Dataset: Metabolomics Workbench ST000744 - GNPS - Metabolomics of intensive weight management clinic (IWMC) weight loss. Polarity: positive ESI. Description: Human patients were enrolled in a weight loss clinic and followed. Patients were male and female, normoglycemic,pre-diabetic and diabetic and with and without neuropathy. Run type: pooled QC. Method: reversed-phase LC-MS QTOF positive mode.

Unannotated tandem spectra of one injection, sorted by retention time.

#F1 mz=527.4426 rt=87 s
59.062 17
113.095 1
184.074 1
219.171 3
301.147 1
386.276 1
426.166 1
467.222 1
468.263 1
468.283 1
474.371 1
491.406 1
492.374 2
509.305 1
510.306 1
510.403 1
525.774 1
527.441 100

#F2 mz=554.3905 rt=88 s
184.073 26
478.331 4
496.340 100
519.405 6
537.419 4
554.393 24

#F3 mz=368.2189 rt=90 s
88.113 6
201.126 14
267.164 100
285.175 5
308.187 6
327.186 10
327.215 3

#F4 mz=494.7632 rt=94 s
184.076 95
277.225 26
375.183 70
416.360 35
434.367 20
436.174 16
441.361 56
458.363 39
459.336 44
459.390 45
476.207 17
476.369 17
476.392 28
477.227 17
477.286 17
477.372 25
477.399 100
478.421 17

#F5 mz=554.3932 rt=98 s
184.073 12
478.328 8
496.339 100
554.393 15

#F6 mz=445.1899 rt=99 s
147.116 2
159.083 2
189.163 1
205.039 2
215.142 3
223.050 16
243.163 3
257.033 2
271.202 5
279.113 4
279.137 1
297.125 5
333.059 7
335.175 6
389.131 25
410.317 2
427.329 2
445.192 100

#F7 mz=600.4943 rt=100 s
89.061 10
104.106 4
133.085 25
177.110 15
221.138 7
265.170 6
301.275 6
309.190 4
371.228 5
415.252 100
437.206 23
459.248 31
518.319 69
540.303 7
583.444 53
598.553 4

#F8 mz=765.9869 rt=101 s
459.249 20
518.321 100
519.329 14
580.539 4
765.990 30

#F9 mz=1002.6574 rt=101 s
104.108 1
475.211 1
485.282 1
496.328 3
496.346 2
497.342 1
518.326 13
519.324 2
522.370 1
534.297 22
536.293 1
544.335 2
616.146 1
942.436 1
942.458 1
942.485 1
991.652 3
1002.655 100

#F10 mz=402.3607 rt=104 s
283.263 83
343.196 8
402.357 100

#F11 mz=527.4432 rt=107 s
59.062 14
133.088 2
184.066 2
327.207 1
424.270 2
445.188 1
467.300 2
468.293 15
469.289 3
485.267 3
491.299 2
509.284 1
509.338 1
510.387 4
510.414 4
522.353 2
525.766 3
527.437 100

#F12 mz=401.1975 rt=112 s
88.118 1
197.072 1
281.170 1
281.182 2
319.193 12
319.236 1
341.091 4
341.133 1
341.181 12
359.188 1
383.326 2
384.264 1
401.199 100

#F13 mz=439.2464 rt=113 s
135.082 4
207.098 4
263.128 4
319.195 100
320.196 4
379.218 19
439.248 60

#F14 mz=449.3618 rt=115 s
59.061 7
137.140 2
145.099 2
279.236 2
287.235 3
291.223 2
305.246 3
319.250 2
371.328 4
387.321 2
389.343 9
391.239 2
403.325 5
403.358 22
413.323 2
413.347 28
431.352 36
449.356 100

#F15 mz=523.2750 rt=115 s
59.062 19
86.098 4
104.109 20
105.110 5
124.998 7
184.073 100
185.076 27
340.293 6
469.417 4
487.410 6
505.346 47
505.377 8
505.424 25
523.269 87

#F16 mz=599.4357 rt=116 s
59.062 13
219.173 9
319.194 100
364.194 5
470.231 6
510.358 4
512.368 8
526.294 7
597.594 5

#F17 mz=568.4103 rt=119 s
184.073 12
492.343 7
510.355 100
568.407 16

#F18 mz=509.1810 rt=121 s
104.107 10
105.112 3
184.074 5
215.138 3
223.053 16
323.031 3
335.181 4
379.095 7
380.101 12
397.045 4
397.065 7
435.168 3
436.166 6
453.124 40
491.235 3
492.227 21
492.373 3
509.185 100

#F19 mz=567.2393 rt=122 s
59.063 12
377.346 1
407.309 1
447.276 2
496.412 1
507.216 1
507.332 2
509.227 1
509.371 2
509.396 1
523.197 1
526.245 3
531.435 2
531.457 1
532.456 2
549.457 5
550.452 4
567.239 100

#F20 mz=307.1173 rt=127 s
83.050 11
97.032 3
105.073 10
107.072 6
111.049 20
133.061 11
237.151 43
243.107 14
289.183 11
289.252 26
290.283 21
307.115 100

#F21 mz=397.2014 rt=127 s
91.056 3
107.086 2
119.085 40
129.060 3
133.063 5
135.080 7
197.132 2
198.136 2
199.115 2
207.100 3
263.125 16
277.105 3
287.129 4
295.197 3
296.192 4
356.219 2
380.333 5
397.201 100

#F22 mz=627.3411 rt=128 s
59.063 3
97.077 29
139.125 6
231.177 1
531.261 1
531.287 2
556.431 2
574.440 3
592.468 2
609.364 2
610.239 2
610.502 9
627.338 100

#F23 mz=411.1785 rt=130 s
133.064 54
133.089 4
255.209 4
261.104 9
296.183 15
304.702 11
310.166 61
351.185 5
351.209 15
351.235 17
353.191 5
370.211 5
371.255 5
375.326 7
375.353 5
393.336 8
394.302 5
411.183 100

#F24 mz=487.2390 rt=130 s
133.039 1
149.037 1
151.052 4
217.098 11
235.110 21
281.069 18
427.224 1
431.174 2
434.373 2
446.125 1
452.381 1
469.220 1
469.354 1
470.387 1
487.237 100

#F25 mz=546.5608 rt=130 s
59.062 6
146.981 20
341.305 37
487.278 100

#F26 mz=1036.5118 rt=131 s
119.086 3
397.201 6
531.273 100
547.270 5
548.299 49
1036.509 54

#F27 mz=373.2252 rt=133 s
264.241 5
286.905 4
295.195 100
313.171 5
313.205 6
338.316 7
355.212 22
355.254 3
356.109 3
356.236 3
356.290 3

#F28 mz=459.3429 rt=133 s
139.025 2
143.051 2
279.216 35
281.219 2
295.192 3
297.192 4
297.225 6
298.202 3
301.208 3
301.215 2
339.241 19
339.267 8
399.255 5
399.317 22
415.346 2
417.353 3
441.332 2
459.339 100

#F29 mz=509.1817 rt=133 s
104.109 44
147.114 30
184.076 41
217.089 19
223.052 23
321.036 53
377.193 53
380.098 58
415.274 22
436.158 59
449.285 19
449.305 23
453.119 100
456.366 30
468.155 59
474.375 52
492.226 75
507.610 20

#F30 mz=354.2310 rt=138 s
295.195 100
313.205 5
319.255 3
336.295 3
337.221 3
354.230 20

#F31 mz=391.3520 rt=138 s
59.062 5
113.133 4
149.023 100
167.034 11
261.149 4
279.162 12
391.355 29

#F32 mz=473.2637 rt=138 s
59.063 15
98.979 1
249.207 1
295.196 7
301.144 1
340.288 1
353.155 4
353.241 2
355.223 1
371.168 3
413.200 1
413.238 2
413.255 6
455.331 3
455.352 3
473.266 100

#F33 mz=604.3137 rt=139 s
104.106 4
146.981 2
385.263 5
386.172 3
487.285 30
546.355 71
563.257 2
568.323 3
587.459 3
604.320 100

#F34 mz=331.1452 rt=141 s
147.080 3
149.025 7
150.024 5
205.099 14
219.112 4
220.125 70
221.092 3
223.149 6
225.066 9
234.136 3
235.116 3
235.147 85
236.118 8
237.168 3
251.144 13
314.144 10
331.147 100

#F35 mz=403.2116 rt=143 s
59.060 4
125.101 3
277.216 3
321.218 43
321.248 1
339.221 1
343.203 29
354.274 2
362.267 3
403.216 100

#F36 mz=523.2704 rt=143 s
59.061 9
119.085 2
184.071 4
235.154 4
327.206 2
371.294 1
403.216 19
421.236 1
463.216 6
463.253 3
469.402 4
487.410 6
487.442 1
505.355 3
505.421 22
505.453 3
506.398 1
523.271 100

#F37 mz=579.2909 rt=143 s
301.141 100
524.386 4
561.477 10
579.293 27

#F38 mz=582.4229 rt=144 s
184.073 10
506.362 7
524.372 100
582.425 16

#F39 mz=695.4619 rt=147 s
59.063 38
104.106 4
262.081 6
546.361 4
554.336 85
554.834 14
580.541 100
605.185 6
635.276 8
635.452 64
659.468 6
678.363 6
695.464 74

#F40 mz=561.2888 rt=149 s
59.063 6
337.213 2
441.144 1
520.262 1
543.409 1
543.482 2
544.480 1
559.548 1
561.283 100

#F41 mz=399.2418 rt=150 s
59.061 27
135.075 9
151.014 19
199.072 100
199.081 22
204.979 51
299.160 82
310.299 62
310.317 21
317.118 98
317.136 42
321.200 28
321.220 64
364.319 45
381.244 92
381.296 46
381.310 46

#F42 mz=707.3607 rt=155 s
71.062 17
327.222 1
581.234 1
587.483 1
637.296 3
637.318 2
647.051 1
647.309 5
647.439 2
654.331 1
654.354 1
659.296 4
677.278 1
690.417 2
705.125 1
705.238 1
707.358 100

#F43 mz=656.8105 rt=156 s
525.180 6
526.192 4
527.187 9
581.241 21
582.249 9
583.249 37
584.254 11
637.305 74
638.305 7
639.312 100
640.314 49
648.294 3
654.334 11
656.810 32

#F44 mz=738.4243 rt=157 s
101.108 1
102.091 2
102.128 16
525.176 1
581.244 8
637.306 26
738.420 100

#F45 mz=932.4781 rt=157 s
581.243 14
637.307 100
654.333 39
932.489 8

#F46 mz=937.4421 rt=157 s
301.141 34
659.288 88
937.440 100

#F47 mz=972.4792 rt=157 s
581.243 15
637.306 100
638.310 20
654.332 36
655.337 6
972.480 28

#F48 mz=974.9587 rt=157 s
581.239 15
637.307 100
638.309 21
639.314 5
654.329 25
659.287 70
660.293 10
966.442 3
974.964 76

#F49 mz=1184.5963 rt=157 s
397.203 4
531.274 100
548.300 15
637.303 8
1184.602 55

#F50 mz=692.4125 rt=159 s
119.084 6
541.306 3
545.256 7
563.265 11
601.324 4
659.284 6
660.286 4
675.391 95
692.418 100

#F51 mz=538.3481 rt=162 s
104.109 4
119.085 32
184.074 40
387.259 8
391.357 3
401.227 7
467.376 3
485.389 5
503.418 11
520.378 11
521.326 100
521.421 29

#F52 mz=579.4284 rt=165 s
301.141 100
561.487 11
570.913 4
579.427 30

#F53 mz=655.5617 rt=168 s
59.063 4
526.182 7
581.247 4
582.244 35
638.310 100
655.560 65

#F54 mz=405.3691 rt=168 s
59.061 8
95.089 1
97.069 2
123.122 2
165.162 2
251.040 3
301.132 2
302.154 2
321.280 6
323.226 2
360.989 2
370.259 3
370.287 2
387.302 3
387.364 2
388.319 3
389.118 2
405.373 100

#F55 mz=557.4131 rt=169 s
89.059 4
133.085 7
159.081 13
160.084 6
175.018 5
231.078 3
484.193 5
521.430 4
539.449 6
540.259 100
548.903 28

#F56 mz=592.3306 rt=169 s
171.102 3
279.230 3
321.031 4
377.093 17
387.367 5
389.341 3
403.356 8
433.156 40
461.358 4
521.435 4
539.445 11
557.459 66
575.296 5
575.468 100
592.335 18

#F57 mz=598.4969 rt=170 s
59.062 30
133.087 10
263.241 7
281.242 8
282.246 11
299.265 7
317.270 8
318.272 12
371.227 20
405.376 7
456.142 14
527.477 10
539.253 16
545.492 47
562.496 21
563.500 31
580.501 51
581.460 100

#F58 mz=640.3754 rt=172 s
59.068 1
101.109 2
102.127 22
361.241 1
419.390 1
421.257 7
483.187 2
539.259 2
543.084 2
573.473 2
581.407 1
584.230 2
593.459 1
605.496 3
605.515 7
623.502 7
623.534 1
640.377 100

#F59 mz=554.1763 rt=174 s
207.032 9
223.063 24
266.999 18
281.051 21
297.083 5
355.071 65
371.102 100
519.141 5
537.153 12
537.436 4
554.176 35

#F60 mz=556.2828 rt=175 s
159.080 15
223.063 10
225.060 7
231.079 5
266.998 5
268.998 7
281.052 6
283.051 8
355.067 11
356.070 9
357.067 35
371.101 15
372.102 11
373.099 52
483.194 10
539.149 8
539.257 100
556.276 14

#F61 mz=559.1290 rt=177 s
226.063 1
269.991 1
358.067 2
360.068 2
373.101 1
374.101 2
375.096 1
376.083 1
376.101 1
499.230 1
523.456 1
541.446 1
541.479 1
557.337 1
559.132 100

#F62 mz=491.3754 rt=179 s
59.064 3
101.109 1
133.088 2
221.148 1
228.999 4
321.218 1
362.189 3
384.145 1
431.355 3
435.172 6
456.346 3
474.317 9
482.861 32
491.377 100

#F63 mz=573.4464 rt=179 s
88.111 1
119.087 2
121.090 1
133.068 1
133.105 1
159.111 1
161.135 5
277.215 1
293.275 1
474.397 2
502.472 4
520.468 1
538.462 1
555.438 7
573.445 100

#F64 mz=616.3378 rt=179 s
86.071 26
263.237 32
264.233 35
281.248 73
282.252 70
283.256 58
299.258 47
300.257 46
301.260 22
317.274 36
318.274 99
319.269 28
498.144 36
557.163 76
563.499 42
581.500 100
599.505 56
599.525 22

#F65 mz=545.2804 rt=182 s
165.031 3
183.041 12
229.001 26
379.108 10
435.168 100
545.280 44

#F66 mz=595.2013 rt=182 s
59.062 4
279.233 5
280.234 6
317.121 21
392.352 5
405.378 5
466.358 6
490.399 6
524.452 5
524.476 5
542.467 19
559.466 21
560.478 100
577.471 12
577.496 5
578.444 6
578.489 64
595.207 24

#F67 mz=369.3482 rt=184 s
59.064 16
88.111 29
89.114 20
99.122 21
119.085 14
161.126 40
164.953 21
259.246 7
266.978 20
266.988 10
301.140 100
337.309 23
352.297 24

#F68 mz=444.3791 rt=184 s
59.062 23
139.113 4
185.117 4
267.276 2
309.215 3
310.215 3
324.233 7
325.318 3
363.373 4
377.334 3
381.374 17
384.262 7
391.357 4
408.386 5
409.358 3
409.376 6
427.218 7
444.384 100

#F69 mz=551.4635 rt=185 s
265.220 4
273.107 3
279.235 4
379.290 13
401.344 5
405.331 3
417.382 4
419.366 3
469.454 5
491.258 5
491.293 9
497.423 6
497.448 6
515.463 13
519.400 4
533.458 84
534.279 5
551.467 100

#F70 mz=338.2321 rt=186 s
59.062 100
60.064 19
60.081 22
134.099 4
149.019 11
321.118 4
336.195 6

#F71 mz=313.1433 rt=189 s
65.039 3
91.054 72
149.022 100
205.084 35
239.071 3
253.243 6
281.243 3
295.195 3
296.249 3
313.140 54

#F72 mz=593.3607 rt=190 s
251.042 4
279.229 7
280.239 4
305.248 1
307.100 2
307.111 6
363.168 22
419.235 14
475.300 11
529.471 1
540.436 4
540.466 2
558.457 13
575.477 5
576.452 8
576.477 14
591.478 1
593.362 100

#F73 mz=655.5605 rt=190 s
59.062 7
338.034 2
377.132 3
526.181 7
581.234 4
582.249 17
595.434 3
619.404 3
638.312 71
655.568 100

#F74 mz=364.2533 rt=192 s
253.256 4
254.257 8
255.256 12
273.270 5
323.227 88
328.291 4
329.295 100
346.303 5
347.305 67
364.252 8
